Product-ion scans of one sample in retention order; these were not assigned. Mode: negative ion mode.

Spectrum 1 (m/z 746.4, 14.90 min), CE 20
Peak m/z   Abund
=====================
255.2      100
283.4      18
438.9      15
479.9      20
480.8      15
508.2      44
516.8      22
522.8      13
582.8      22
746.4      67

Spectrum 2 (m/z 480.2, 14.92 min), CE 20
Peak m/z   Abund
=====================
316.0      29
359.9      55
380.0      26
396.1      36
400.0      39
419.9      46
439.9      45
459.9      43
479.9      100
480.3      25

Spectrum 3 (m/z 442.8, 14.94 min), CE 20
Peak m/z   Abund
=====================
299.0      21
319.0      20
335.0      21
339.0      22
343.0      27
362.9      35
382.9      42
402.9      38
422.9      42
442.9      100

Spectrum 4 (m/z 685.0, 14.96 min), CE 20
Peak m/z   Abund
=====================
380.9      26
460.9      29
480.9      37
500.9      44
564.9      31
584.8      28
604.9      48
624.9      34
664.9      34
684.9      100

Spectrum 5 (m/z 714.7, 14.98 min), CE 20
Peak m/z   Abund
=====================
450.9      53
490.9      69
510.9      30
530.9      49
550.9      36
588.9      31
634.9      33
654.9      40
694.9      51
714.8      100

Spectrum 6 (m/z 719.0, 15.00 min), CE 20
Peak m/z   Abund
=====================
255.2      48
389.0      48
428.9      50
474.9      48
493.0      48
494.9      49
515.0      47
638.9      46
678.9      58
718.8      100

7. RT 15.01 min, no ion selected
Peak m/z   Abund
=====================
404.3      19
415.0      56
717.3      19
746.2      75
807.2      69
833.1      100

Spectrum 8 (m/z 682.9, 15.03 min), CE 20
Peak m/z   Abund
=====================
435.0      33
438.9      33
452.9      28
478.9      29
498.9      28
562.9      31
622.9      40
642.8      32
662.9      37
682.9      100

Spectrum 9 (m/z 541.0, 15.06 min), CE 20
Peak m/z   Abund
=====================
337.0      32
357.0      29
414.9      24
417.0      48
460.9      42
473.2      27
480.9      60
500.9      67
520.9      66
540.9      100

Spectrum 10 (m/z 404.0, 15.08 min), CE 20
Peak m/z   Abund
=====================
300.0      16
300.3      13
304.0      13
316.0      15
324.0      30
344.0      34
360.1      9
363.9      27
383.9      34
404.0      100

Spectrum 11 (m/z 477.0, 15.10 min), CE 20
Peak m/z   Abund
=====================
313.0      22
333.0      18
356.9      12
369.0      12
376.9      22
396.9      25
416.9      30
436.9      29
456.9      46
476.9      100

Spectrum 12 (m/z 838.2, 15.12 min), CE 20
Peak m/z   Abund
=====================
153.0      47
303.2      49
414.0      57
419.1      47
464.3      44
494.3      88
593.9      100
633.9      75
737.9      81
837.9      44

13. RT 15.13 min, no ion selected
Peak m/z   Abund
=====================
434.7      18
450.0      47
497.5      41
732.2      47
744.2      100
833.3      94

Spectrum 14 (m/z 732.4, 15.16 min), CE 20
Peak m/z   Abund
=====================
255.2      85
460.9      77
464.9      49
483.9      46
494.3      100
528.9      54
565.9      76
652.9      51
671.8      60
692.9      58

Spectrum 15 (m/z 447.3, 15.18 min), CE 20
Peak m/z   Abund
=====================
317.0      45
323.0      29
343.0      34
359.0      62
367.0      35
387.1      31
401.0      28
406.9      40
426.9      34
446.9      100

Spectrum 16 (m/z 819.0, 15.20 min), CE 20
Peak m/z   Abund
=====================
405.2      35
441.0      37
494.3      52
518.9      39
614.9      42
698.8      34
758.5      39
778.8      35
798.8      45
818.9      100

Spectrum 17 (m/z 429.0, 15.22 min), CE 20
Peak m/z   Abund
=====================
305.0      29
309.0      21
323.0      19
329.0      18
340.9      20
349.0      21
369.0      35
388.9      48
408.9      32
428.9      100

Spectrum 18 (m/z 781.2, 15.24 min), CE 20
Peak m/z   Abund
=====================
452.9      40
496.9      35
532.9      38
600.8      32
660.9      46
680.8      31
700.8      40
740.9      34
760.8      46
780.9      100

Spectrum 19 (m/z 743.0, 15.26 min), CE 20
Peak m/z   Abund
=====================
281.3      84
462.9      37
499.3      45
518.9      46
538.9      43
582.9      35
642.8      43
682.9      45
742.8      100
743.4      37

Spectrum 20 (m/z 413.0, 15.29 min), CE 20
Peak m/z   Abund
=====================
289.0      12
307.0      14
309.0      17
313.0      14
325.0      12
333.0      22
353.0      44
373.0      47
393.0      52
412.9      100

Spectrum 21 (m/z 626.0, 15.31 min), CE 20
Peak m/z   Abund
=====================
421.9      45
494.0      22
501.9      29
505.9      28
525.9      24
545.9      27
565.8      27
585.8      49
605.9      42
625.9      100

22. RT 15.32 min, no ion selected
Peak m/z   Abund
=====================
411.9      11
482.6      8
495.3      4
562.8      11
746.0      58
755.0      11
792.0      25
807.1      100
833.2      39
862.8      28

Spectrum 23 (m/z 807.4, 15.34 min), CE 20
Peak m/z   Abund
=====================
255.2      37
255.5      9
256.2      14
283.2      9
504.9      7
508.3      32
508.9      5
509.2      23
746.4      9
747.4      100

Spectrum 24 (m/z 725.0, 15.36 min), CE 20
Peak m/z   Abund
=====================
305.2      47
414.9      50
428.9      81
432.9      33
472.9      56
521.0      33
560.9      42
581.0      50
620.8      44
724.8      100

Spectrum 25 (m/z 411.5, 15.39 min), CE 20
Peak m/z   Abund
=====================
304.0      22
312.0      20
332.0      22
349.4      21
352.0      45
365.3      17
372.0      37
391.0      18
391.9      36
411.3      100

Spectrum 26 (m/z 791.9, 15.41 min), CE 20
Peak m/z   Abund
=====================
255.2      48
404.2      23
492.2      52
493.3      100
494.3      42
527.9      17
711.8      17
731.4      90
732.4      50
791.9      25

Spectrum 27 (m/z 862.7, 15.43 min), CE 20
Peak m/z   Abund
=====================
338.3      27
339.3      67
367.4      9
405.0      7
597.0      12
654.9      9
762.8      11
801.5      12
802.5      100
862.9      9

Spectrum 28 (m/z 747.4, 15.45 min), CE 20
Peak m/z   Abund
=====================
255.2      31
256.3      23
283.3      32
437.1      24
463.0      21
501.0      22
562.9      26
567.0      25
687.4      100
747.3      23

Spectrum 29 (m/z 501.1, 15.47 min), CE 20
Peak m/z   Abund
=====================
317.0      55
356.9      54
377.0      46
381.0      28
400.9      29
420.9      47
440.9      64
460.9      64
480.9      71
500.9      100

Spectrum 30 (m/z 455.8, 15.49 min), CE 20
Peak m/z   Abund
=====================
312.0      29
332.0      12
336.0      11
350.0      13
356.0      24
375.9      30
396.0      27
415.9      32
435.9      28
455.9      100

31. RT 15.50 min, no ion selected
Peak m/z   Abund
=====================
431.4      31
455.5      19
474.2      16
497.4      19
744.8      75
772.3      41
807.4      38
835.5      100

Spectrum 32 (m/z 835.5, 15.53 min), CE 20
Peak m/z   Abund
=====================
283.2      16
284.4      28
311.3      100
312.3      71
419.2      29
420.1      17
437.2      33
735.9      15
775.4      55
775.8      20

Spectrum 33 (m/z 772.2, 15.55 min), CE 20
Peak m/z   Abund
=====================
281.2      75
309.2      76
363.0      20
462.2      32
508.2      25
587.9      22
731.9      21
751.9      29
771.8      42
772.4      100

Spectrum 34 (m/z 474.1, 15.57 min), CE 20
Peak m/z   Abund
=====================
310.0      4
330.0      5
370.0      3
374.0      4
394.0      5
413.9      5
433.9      5
454.0      5
474.2      100
474.5      6

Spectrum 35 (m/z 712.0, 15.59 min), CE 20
Peak m/z   Abund
=====================
324.1      33
439.9      31
487.9      32
591.9      54
611.9      31
631.9      32
651.8      58
671.9      30
691.9      29
711.9      100

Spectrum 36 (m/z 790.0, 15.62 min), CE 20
Peak m/z   Abund
=====================
255.2      22
281.3      8
403.2      13
474.2      20
492.3      72
669.8      11
709.9      8
730.4      100
770.0      10
789.9      9

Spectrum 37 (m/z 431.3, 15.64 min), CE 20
Peak m/z   Abund
=====================
287.0      27
307.0      58
325.0      38
331.0      59
344.9      51
347.0      26
351.0      76
371.0      100
390.9      90
411.0      42

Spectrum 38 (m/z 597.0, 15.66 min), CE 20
Peak m/z   Abund
=====================
372.9      42
375.0      37
392.9      54
412.9      47
452.9      56
496.9      65
516.9      55
556.9      49
576.9      75
596.9      100

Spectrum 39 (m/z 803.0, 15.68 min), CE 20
Peak m/z   Abund
=====================
518.9      30
553.0      25
618.9      40
662.8      25
683.0      28
742.9      39
743.4      100
762.8      38
782.9      61
802.9      55

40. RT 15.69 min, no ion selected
Peak m/z   Abund
=====================
415.0      100
439.3      42
550.0      45
558.7      42
744.7      18

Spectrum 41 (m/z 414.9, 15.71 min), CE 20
Peak m/z   Abund
=====================
307.0      14
311.0      21
315.0      21
327.0      10
330.9      11
335.0      29
354.9      46
375.0      44
394.9      52
414.9      100

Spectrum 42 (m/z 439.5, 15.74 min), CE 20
Peak m/z   Abund
=====================
316.0      14
352.0      18
360.0      22
377.3      19
379.0      14
379.9      19
400.0      39
420.0      25
439.3      83
439.9      100

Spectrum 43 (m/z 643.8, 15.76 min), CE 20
Peak m/z   Abund
=====================
391.9      28
420.0      31
454.1      29
457.9      27
479.9      27
523.9      25
539.9      27
543.9      31
623.9      60
643.9      100

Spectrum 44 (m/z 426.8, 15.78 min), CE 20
Peak m/z   Abund
=====================
303.0      15
319.0      21
323.0      22
327.0      21
343.0      20
346.9      24
367.0      46
386.9      33
406.9      46
426.9      100

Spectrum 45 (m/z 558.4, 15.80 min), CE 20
Peak m/z   Abund
=====================
319.0      66
345.0      52
374.9      82
394.9      100
413.0      91
435.0      56
458.9      64
498.9      52
518.9      98
538.9      83

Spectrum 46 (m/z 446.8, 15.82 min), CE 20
Peak m/z   Abund
=====================
303.0      20
317.0      28
343.1      17
347.0      18
359.0      27
367.0      26
386.9      27
406.9      32
426.9      31
446.9      100

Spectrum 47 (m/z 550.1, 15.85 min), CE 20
Peak m/z   Abund
=====================
316.0      16
365.9      21
402.0      18
429.9      18
449.9      37
469.9      29
489.9      37
509.9      38
529.9      36
549.9      100

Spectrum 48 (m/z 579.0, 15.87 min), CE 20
Peak m/z   Abund
=====================
355.0      54
368.9      39
394.9      50
414.9      35
434.9      33
478.9      43
498.9      38
538.9      35
558.9      62
578.9      100

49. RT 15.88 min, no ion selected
Peak m/z   Abund
=====================
403.4      26
447.1      16
581.8      9
745.3      35
807.5      14
833.1      100
923.1      19

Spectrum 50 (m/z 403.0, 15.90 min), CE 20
Peak m/z   Abund
=====================
259.0      10
299.0      15
303.0      17
313.0      11
319.0      14
323.0      30
342.9      32
363.0      28
382.9      39
402.9      100

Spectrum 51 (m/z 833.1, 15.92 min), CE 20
Peak m/z   Abund
=====================
281.2      35
309.3      22
310.3      33
401.0      22
508.3      22
509.2      12
772.4      42
772.9      23
773.4      100
832.9      22

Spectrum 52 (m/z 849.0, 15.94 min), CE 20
Peak m/z   Abund
=====================
413.0      57
513.0      70
582.9      83
584.9      100
608.8      64
644.8      64
648.9      51
704.9      49
768.8      59
848.8      93

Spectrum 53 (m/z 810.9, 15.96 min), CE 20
Peak m/z   Abund
=====================
303.2      100
318.9      39
347.0      44
437.1      37
546.9      45
591.0      65
606.9      76
690.9      38
790.9      46
810.8      94

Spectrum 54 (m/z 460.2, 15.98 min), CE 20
Peak m/z   Abund
=====================
319.9      16
339.9      12
352.0      15
356.1      9
360.0      12
379.9      19
400.0      28
420.0      19
440.0      26
459.9      100

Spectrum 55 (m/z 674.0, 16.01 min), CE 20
Peak m/z   Abund
=====================
419.9      22
509.9      51
511.9      27
529.9      23
554.0      27
573.9      46
593.9      31
633.9      37
645.8      27
673.9      100

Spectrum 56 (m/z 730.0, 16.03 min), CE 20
Peak m/z   Abund
=====================
309.2      27
465.9      24
474.2      31
492.2      60
610.0      28
649.9      28
669.9      37
689.9      51
709.9      46
729.9      100

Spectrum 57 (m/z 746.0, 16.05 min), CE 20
Peak m/z   Abund
=====================
347.0      34
366.1      40
499.9      79
562.0      38
605.9      45
665.9      60
685.8      38
725.9      91
745.9      100
746.4      53

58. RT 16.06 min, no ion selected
Peak m/z   Abund
=====================
427.3      93
451.8      60
581.6      33
808.1      100
833.5      13

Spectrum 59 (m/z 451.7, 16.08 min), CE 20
Peak m/z   Abund
=====================
304.0      26
308.0      15
311.9      10
320.0      9
327.9      12
348.0      13
392.0      51
411.9      43
431.9      29
451.9      100

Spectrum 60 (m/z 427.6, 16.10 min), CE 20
Peak m/z   Abund
=====================
260.2      9
304.0      15
308.0      15
311.9      7
327.9      7
348.0      15
363.9      9
368.0      23
407.9      20
428.0      100

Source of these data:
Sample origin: Mus musculus
MS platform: ABI Sciex 5500 QTrap
Study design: Lipidomics of mouse embryonic lenses at E18.5 comparing Gpx4 knockout with wild type to test how GPX4 loss affects phospholipids and oxidized phospholipids. Four pooled lens samples per genotype were each acquired with three scan types.
Method: precursor scan 283, negative mode, C18
Time: embryonic day 18.5
Material: embryonic eye lens
Genotype: wild type
Sample: sample source: Eye lens tissue
Data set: Deficiency in glutathione peroxidase 4 (GPX4) results in abnormal lens development and newborn cataract
